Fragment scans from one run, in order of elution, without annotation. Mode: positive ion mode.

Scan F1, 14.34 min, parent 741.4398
     mass       int
-------------------
  741.442       999
  184.071       311
  170.052        80
  615.963        61
  124.998        56
  739.371        55
  266.004        54
  147.066        53
  447.227        53
  284.817        51
  605.237        47
  190.899        45
  145.982        42
  219.905        42
  287.110        42
  566.186        42
  655.362        42
  177.164        41
  299.073        41
  312.128        40
  510.213        40
  198.863        39

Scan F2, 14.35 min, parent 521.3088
     mass       int
-------------------
  521.310       999
  299.066        95
  519.287        40
  359.037        36
  301.064        23
  188.914        22
  361.030        21
  274.966        20
  501.011        20
   81.072        19
  223.062        19
   99.045        19
  225.060        18
  319.183        18
  518.320        18
  352.122        18
  357.141        18
  282.048        17
  300.070        17
  358.074        17
  219.133        17
  269.964        16

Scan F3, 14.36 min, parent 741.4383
     mass       int
-------------------
  741.444       999
  184.075       136
  403.193        74
  299.070        68
   82.945        67
  299.056        60
  303.247        48
  601.527        44
  195.065        43
  190.903        42
  222.895        41
  467.267        41
  357.201        40
  315.120        38
  186.978        36
  672.114        36
  382.767        35
  492.247        35
  668.351        35
  147.061        34
  258.135        34
  369.349        34

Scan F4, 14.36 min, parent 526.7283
     mass       int
-------------------
  190.903       999
  193.092       116
   80.948        93
   83.022        93
  177.092        93
  181.092        91
  191.031        86
  330.761        86
  473.205        86
  219.033        84
  278.848        84
  252.126        82
  523.283        82
  189.918        79
  257.152        79
  380.741        79
  447.159        79
  182.083        77
  226.078        77
  237.108        77
  147.043        75
  179.109        75

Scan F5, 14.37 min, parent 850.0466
     mass       int
-------------------
  807.999       999
  809.010       169
  675.979       146
  655.971        98
  184.070        80
  411.944        74
  175.991        73
  299.933        72
  359.947        66
  847.628        63
  850.046        61
  319.931        59
  607.049        54
  523.951        52
  563.962        50
  245.928        46
  544.979        42
  153.991        41
  679.351        40

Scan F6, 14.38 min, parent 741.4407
     mass       int
-------------------
  741.441       999
  184.075       365
  337.143        49
  299.069        44
  461.027        43
  532.804        37
  224.023        36
  385.221        36
  601.523        36
  308.285        35
  159.998        34
  190.907        33
  218.848        33
  568.289        33
  359.166        32
  686.513        32
  739.684        32
   82.946        31
  149.045        31
  481.993        31
  525.239        31
  223.063        29

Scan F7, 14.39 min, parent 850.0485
     mass       int
-------------------
  808.006       999
  850.051       249
  809.006       106
  675.970       105
  184.076        92
  227.928        88
  299.925        71
  319.933        58
  471.964        47
  245.936        46
  248.919        46
  225.049        45
  847.403        45
  583.979        44

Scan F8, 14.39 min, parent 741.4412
     mass       int
-------------------
  741.444       999
  184.074       404
  149.050        77
  686.441        59
  301.172        54
  300.064        52
  431.213        49
  430.266        45
  404.201        44
  385.194        43
  704.556        43
  136.125        42
  155.028        42
  289.109        42
  364.185        39
  401.193        38
  402.875        37
  739.633        37
  227.124        36
  117.959        35
  328.067        35
  181.079        34

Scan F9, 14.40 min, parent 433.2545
     mass       int
-------------------
  433.256       999
  431.224       107
   80.947       104
  184.072        69
  191.903        65
  180.991        60
  273.993        60
  260.241        58
  190.904        57
  262.879        55
  381.774        55
  431.343        54
   95.085        53
  291.121        53
  254.825        50
  416.246        50
  240.991        49
  431.185        49
  123.080        47
  139.073        47
  153.087        47
  285.126        47

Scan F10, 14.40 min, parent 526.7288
     mass       int
-------------------
  190.901       999
  209.078       147
  307.155       147
  355.143       134
  207.101       131
  310.935       118
  155.001       112
  358.816       104
  469.200       104
  490.807       102
  211.103        99
  217.153        99
  139.071        94
  192.898        91
  196.867        91
  355.011        91
  397.193        91
  465.155        91
  524.321        91
  525.140        91
  208.911        88
  232.026        88

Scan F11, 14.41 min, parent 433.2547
     mass       int
-------------------
  433.258       999
   80.949       120
  319.118        73
  431.316        73
  260.129        58
  252.133        50
  272.994        50
  131.087        49
  168.993        46
  176.041        46
  376.299        46
  125.079        43
  249.149        43
  181.044        41
  138.908        40
  247.062        40
  260.228        40
  393.096        40
  121.059        38
  251.059        38
  169.142        36
  321.111        36

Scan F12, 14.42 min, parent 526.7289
     mass       int
-------------------
  190.904       999
  191.902       677
  208.913       262
  123.040       241
  111.079       212
   80.950       207
  342.962       195
  432.241       190
  162.910       178
  279.903       178
  313.159       178
  208.886       174
  211.037       165
  247.020       165
  153.050       161
  384.943       161
  124.044       157
  342.780       157
  506.031       157
  212.923       152
  523.324       148
  337.196       144

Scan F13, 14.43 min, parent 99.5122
     mass       int
-------------------
   97.010       999
   88.004       465
   98.005       157
   78.998       140
   89.001       110
   83.997        50
   87.002        45

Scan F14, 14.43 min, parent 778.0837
     mass       int
-------------------
  184.074       999
  693.990       820
  736.047       312
  267.005       186
  146.989       184
  299.068       171
  774.639       146
  185.072       136
  737.043       136
  121.100       133
  271.130       123
  505.848       116
  361.036       113
  371.109       111
  351.196       106
  213.123       103
  577.534       103
  198.087       101
  163.070        98
  400.730        98
  149.050        96
  160.980        96

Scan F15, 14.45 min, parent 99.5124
     mass       int
-------------------
   97.010       999
   98.009       268
   88.005       214
   83.998       124
   79.001       114
   89.008        45

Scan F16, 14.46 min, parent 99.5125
     mass       int
-------------------
   97.010       999
   88.005       330
   98.008        92
   89.010        40

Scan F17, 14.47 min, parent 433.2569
     mass       int
-------------------
  433.255       999
  113.059        88
  198.039        83
  265.116        77
  217.927        76
  135.081        70
  401.167        67
  421.217        67
  208.919        65
  284.815        65
  205.045        64
   80.997        61
  121.103        59
  431.296        55
  133.980        52
  305.203        52
  349.168        52
  146.999        50
  252.067        49
  350.786        49
  390.394        47
  428.126        47

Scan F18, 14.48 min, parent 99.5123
     mass       int
-------------------
   88.005       999
   97.010       822
   79.997       250
   98.002       145
   92.949       134
   78.999        80
   97.955        65

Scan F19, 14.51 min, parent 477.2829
     mass       int
-------------------
  477.282       999
   80.948       146
  138.909        81
  474.366        42
  276.812        41
  319.848        40
  263.163        36
  147.082        35
  140.066        34
  309.138        33
  255.060        32
  328.074        32
  433.123        32
  445.198        32
  286.853        31
  361.155        31
  475.231        31
  262.898        30
  435.212        30
   81.032        29
  249.039        29
  474.302        29

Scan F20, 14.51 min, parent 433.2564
     mass       int
-------------------
  433.258       999
   80.949       253
  431.250       122
  380.142        97
  387.986        97
  149.954        90
  197.077        90
  171.024        88
  178.988        88
  169.079        84
  151.072        81
  177.125        81
  221.079        81
  149.137        79
  427.299        79
  425.301        77
  238.117        75
  202.989        72
  251.088        72
   82.943        70
  111.079        70
  200.854        70

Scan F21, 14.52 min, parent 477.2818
     mass       int
-------------------
  477.280       999
   80.950       254
  349.181        58
  158.913        49
  295.194        46
  285.820        41
  339.193        41
  237.104        40
  475.223        40
  369.379        38
  425.798        38
  475.276        38
  211.092        36
  265.182        36
  271.117        35
  363.168        35
  191.029        33
   82.943        32
  140.071        32
  419.235        32
  181.121        31
  463.113        31

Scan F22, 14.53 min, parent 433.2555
     mass       int
-------------------
  184.070       999
   80.946       902
  263.970       694
  157.007       646
  431.256       597
  426.989       524
  162.911       500
  123.078       487
   96.079       475
  123.114       475
  192.071       439
  138.907       414
  206.883       414
  277.144       414
  266.925       402
  378.086       390
  148.121       378
  314.790       378
  353.233       378
  431.347       378
  205.049       365
  209.082       353

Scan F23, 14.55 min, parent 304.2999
     mass       int
-------------------
  212.238       999
  302.299       578
   80.948       526
  254.918       526
   91.053       473
  257.219       438
  138.903       403
  302.206       386
  264.830       368
   88.080       333
  192.865       333
  302.137       307
  199.008       289
  280.897       289
  216.995       254
  259.894       245
  155.072       202
  217.090       202
  109.099       193
  235.034       167
  282.902       167
  284.842       167

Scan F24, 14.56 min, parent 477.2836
     mass       int
-------------------
  477.283       999
   80.948       102
   82.947        58
  138.904        56
   90.980        53
  475.267        46
  251.094        40
  308.820        38
  189.009        37
  132.987        35
  295.108        35
  193.088        33
  183.044        32
  190.899        32
  213.010        32
  398.979        32
  217.004        31
  180.874        30
  191.023        30
  237.127        30
  429.831        29
  459.277        29

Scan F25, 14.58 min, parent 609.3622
     mass       int
-------------------
  609.359       999
  607.351        35
  190.906        32
  253.103        24
  132.005        24
  123.045        22
  524.923        22
  208.919        21
  249.122        21
  256.812        21
  372.726        20
  452.730        20
  511.448        20
  123.091        19
  148.048        19
  181.068        19
  335.193        19
  401.718        19
  319.146        19
  354.864        19
   79.052        18
  137.819        18

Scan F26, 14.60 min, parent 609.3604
     mass       int
-------------------
  609.361       999
  282.280        35
   80.948        32
  137.126        23
  123.040        21
  146.910        20
  175.032        20
  193.077        20
  111.084        20
  225.075        20
  280.974        19
  381.210        19
  606.353        19
  370.905        19
  144.058        18
  208.894        18
  217.021        18
  310.308        18
  323.124        18
  431.338        17
   90.977        16
  213.160        16

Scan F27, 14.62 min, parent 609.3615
     mass       int
-------------------
  609.365       999
  267.121        57
  548.509        51
  132.988        47
  175.036        47
  226.869        47
  607.456        47
  125.021        42
  184.116        41
  606.620        38
  183.060        37
  192.133        37
  476.416        36
  274.929        34
  243.983        33
  353.159        32
  341.154        31
  395.816        31
  573.205        31
  265.105        30
  276.884        30
  563.357        30

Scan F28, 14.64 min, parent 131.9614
     mass       int
-------------------
  121.965       999
   97.008       230
  115.963       230
   86.095       146
  131.965       127
   98.006       124
   78.998       121
   75.101       118
  111.022       109
  130.158       109
  103.955       105
  121.942        78
   87.094        68
  123.965        65

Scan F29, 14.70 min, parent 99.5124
     mass       int
-------------------
   97.010       999
   88.004       638
   98.007       223
   78.999       134
   89.002       126
   83.997        47

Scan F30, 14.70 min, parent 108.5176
     mass       int
-------------------
   97.009       999
  106.015       859
   98.013       683
   88.006       527
   79.997       266
  107.013       220
   79.001       217
   75.945       198
  100.014       148
   97.047       145
  105.014       143
   89.004       135
  103.012       126
   91.963       121
  101.949       118
   77.039        69

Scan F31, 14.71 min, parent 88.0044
     mass       int
-------------------
   88.004       999
   79.000       356
   86.005        83
   79.997        74
   84.946        70
   76.931        65
   83.999        42

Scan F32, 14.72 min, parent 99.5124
     mass       int
-------------------
   97.010       999
   88.004       693
   98.007       288
   89.002       162
   78.999       146
   83.997        48
   79.997        44

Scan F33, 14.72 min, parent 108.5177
     mass       int
-------------------
   98.013       999
   97.010       839
   88.006       624
  106.015       609
   87.006       458
   96.009       197
   78.998       113
   89.005        90
   77.940        89
   93.006        83
   86.006        76
  104.017        53
   89.939        42
   99.946        41
  103.955        41

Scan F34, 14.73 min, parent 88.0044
     mass       int
-------------------
   88.004       999
   80.940       151
   86.008       125
   79.996        85
   84.993        85
   79.000        70
   81.099        63
   74.997        59
   82.998        59
   83.998        45
   75.937        38

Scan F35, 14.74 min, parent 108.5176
     mass       int
-------------------
   87.004       999
   98.013       862
   96.009       859
   97.010       842
  106.016       603
   88.004       249
  105.013       137
   78.000       123
   89.006       104
   77.003        77
   82.995        77
  100.015        61
   75.945        58
   94.012        58
   89.948        55
   95.011        55
   78.998        51
   77.940        50

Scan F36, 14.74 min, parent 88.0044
     mass       int
-------------------
   88.004       999
   84.993       294
   84.002       268
   75.938       242
   76.934       226
   74.996       195
   78.998       195
   81.936       131

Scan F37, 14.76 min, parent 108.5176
     mass       int
-------------------
   87.004       999
   96.009       516
   98.012       318
   78.000       268
   97.011       185
   88.004       143
  105.017        92
   86.006        90
   79.019        83
   82.996        78
   95.010        74
   78.999        51
   85.006        51
   81.939        46
   77.000        45
   85.026        45
  106.016        44

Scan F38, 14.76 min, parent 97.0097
     mass       int
-------------------
   87.004       999
   97.009       372
   86.006       270
   88.004       245
   95.010       210
   92.031       121
   90.946       111
   88.063        64

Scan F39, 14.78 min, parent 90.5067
     mass       int
-------------------
   87.004       999
   88.004       430
   88.024       415
   85.023       285
   89.003       120
   77.998        94
   82.998        42

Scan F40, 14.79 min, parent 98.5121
     mass       int
-------------------
   87.004       999
   96.009       802
   97.010       421
   88.004       145
   77.999       122
   95.012       108

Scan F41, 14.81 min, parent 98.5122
     mass       int
-------------------
   87.004       999
   96.009       653
   97.009       234
   77.999       186
   88.004       101
   82.997        43

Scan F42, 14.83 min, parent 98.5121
     mass       int
-------------------
   87.004       999
   96.009       692
   77.999       222
   97.009       126
   88.005        95
   82.998        42

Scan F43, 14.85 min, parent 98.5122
     mass       int
-------------------
   87.004       999
   96.009       741
   77.999       133
   97.010        97
   88.005        81

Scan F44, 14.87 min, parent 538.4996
     mass       int
-------------------
  507.498       999
  498.492       807
  508.004       396
  174.900       317
  519.013       290
  248.906       286
  498.990       286
  258.835       251
  232.932       227
  320.913       223
  498.695       219
  228.918       208
  448.435       200
  454.931       200
  498.444       196
  417.764       188
  266.903       184
  355.808       180
  279.905       172
  162.965       168
  344.800       168
  489.974       168

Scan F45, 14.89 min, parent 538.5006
     mass       int
-------------------
  507.502       999
  498.496       817
  175.994       230
  410.812       200
  320.830       197
  247.934       182
  208.883       161
  282.899       156
  526.994       154
  507.995       146
  451.487       131
  433.888       125
  480.477       123
  323.222       118
  381.808       115
  401.039       115
  531.020       113
  259.921       110
  400.277       110
  453.948       110
  519.010       110
  246.923       108

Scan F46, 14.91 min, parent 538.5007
     mass       int
-------------------
  507.498       999
  498.495       644
  516.497       213
  338.839       148
  510.505       140
  494.707       125
  498.989       125
  115.959       113
  248.901       111
  494.526       108
  290.795       100
   84.964        98
  283.756        98
  297.857        98
  335.267        98
  302.788        96
  264.875        92
  252.903        90
  317.831        90
  377.886        90
  266.866        85
  436.290        85

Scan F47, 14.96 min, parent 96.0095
     mass       int
-------------------
   87.004       999
   96.009       371
   77.999       274
   86.006        98
   82.996        83

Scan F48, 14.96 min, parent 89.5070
     mass       int
-------------------
   87.005       999
   81.936       601
   77.997       591
   86.008       489
   79.017       314
   76.932       222
   81.999       168
   88.006       150
   80.930       120
   87.956        98

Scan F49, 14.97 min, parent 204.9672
     mass       int
-------------------
  145.931       999
  128.950       756
   84.959       740
  163.941       667
  118.943       455
  181.950       453
  135.945       432
  157.968       374
  136.951       353
  141.958       302
  143.958       293
  125.988       289
  158.976       253
  116.975       234
  100.933       232
  143.996       229
  113.962       193
  117.976       179
  174.970       176
  180.014       160
  145.965       157
  161.970       157

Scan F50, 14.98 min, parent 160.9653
     mass       int
-------------------
  141.958       999
  128.951       729
   97.968       387
  113.964       332
  146.961       298
  135.946       205
  117.935       194
  131.974       144
  118.942       105
  158.965       100
  153.957        98
  116.973        94
  148.973        84
  132.972        71
   89.941        70
  107.950        63
   90.948        62
  114.984        59
  129.950        56
  145.934        53
  142.966        52
  160.969        50

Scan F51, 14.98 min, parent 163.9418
     mass       int
-------------------
   84.960       999
  142.965       172
  117.935       144
   98.986       140
  113.963       140
  135.946       125
  105.935       108
  100.932       105
  134.980        96
  163.939        92
  115.963        87
   83.931        83
  117.003        73
  118.947        71
  131.975        71
  162.111        71
   98.970        68
  126.046        68
  110.956        67
  120.980        67
  144.044        65
  152.959        65

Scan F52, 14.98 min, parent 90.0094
     mass       int
-------------------
   87.004       999
   77.999       321
   88.004       168
   81.937       152
   82.997        87
   86.006        79
   79.001        54
   79.943        51

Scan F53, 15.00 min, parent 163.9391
     mass       int
-------------------
   84.959       999
  126.968       215
  117.935       182
  142.966       180
  163.942       166
  141.957       164
  148.961       151
  117.980       147
  116.968       140
  126.032       136
  157.983       125
  145.018       123
   98.971       114
  153.958       114
  118.968       110
  128.939       110
  101.968       103
  159.964       103
  102.972       101
  105.936       101
  124.974        94
  131.978        94

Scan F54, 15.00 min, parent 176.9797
     mass       int
-------------------
  128.951       999
  133.931       684
   92.899       629
  135.945       444
  146.957       396
   90.947       357
  151.935       344
  159.968       308
  157.970       285
  115.981       240
  141.957       224
   84.961       221
  118.942       217
  150.973       195
  112.957       191
  113.986       191
  125.963       191
  176.980       191
  106.942       182
  158.969       182
  100.955       162
  126.954       159

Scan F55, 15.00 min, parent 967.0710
     mass       int
-------------------
  922.008       999
  923.011       217
  789.991       153
  321.924        75
  677.978        72
  675.970        51
  454.933        43
  790.985        43
  647.869        41

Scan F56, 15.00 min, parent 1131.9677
     mass       int
-------------------
  210.969       999
  150.936       452
  168.947       212
  212.965       144
  208.972       128
 1073.940       119
  318.788       111
  152.933       106
 1071.917       104
  509.722        98
  220.991        96
  816.303        93
  408.292        85
  625.601        82
  308.938        81
  836.044        79
  347.825        76
  240.091        74
 1050.916        73
  230.893        70
  132.969        68
  151.935        68

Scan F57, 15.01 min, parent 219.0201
     mass       int
-------------------
  141.960       999
  159.971       620
  135.945       393
  176.985       292
   97.968       215
  178.978       209
  185.989       197
  157.971       171
  158.965       162
  160.964       150
  177.977       148
  175.976       142
  134.972       135
  113.968       133
  125.959       132
  114.984       123
  118.945       121
  178.870       119
  116.975       117
  153.956       112
   90.948       108
  117.934       105

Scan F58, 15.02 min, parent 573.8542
     mass       int
-------------------
  485.822       999
  467.813       596
  318.794       444
  471.799       388
  336.805       341
  503.830       340
  489.807       291
  287.828       287
  453.781       266
  233.798       220
  483.825       170
  307.802       168
  213.789       162
  301.803       158
  330.811       158
  251.890       154
  501.838       152
  325.810       145
  246.805       141
  219.873       139
  536.986       137
  283.798       135

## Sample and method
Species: Homo sapiens
Mass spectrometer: maXis 4G
Preparation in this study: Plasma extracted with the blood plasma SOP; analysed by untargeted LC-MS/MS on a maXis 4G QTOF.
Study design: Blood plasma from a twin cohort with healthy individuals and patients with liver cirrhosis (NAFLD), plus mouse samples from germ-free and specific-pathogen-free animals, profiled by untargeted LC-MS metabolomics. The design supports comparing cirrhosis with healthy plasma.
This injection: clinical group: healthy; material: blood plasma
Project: Nobel twin study blood plasma
MassIVE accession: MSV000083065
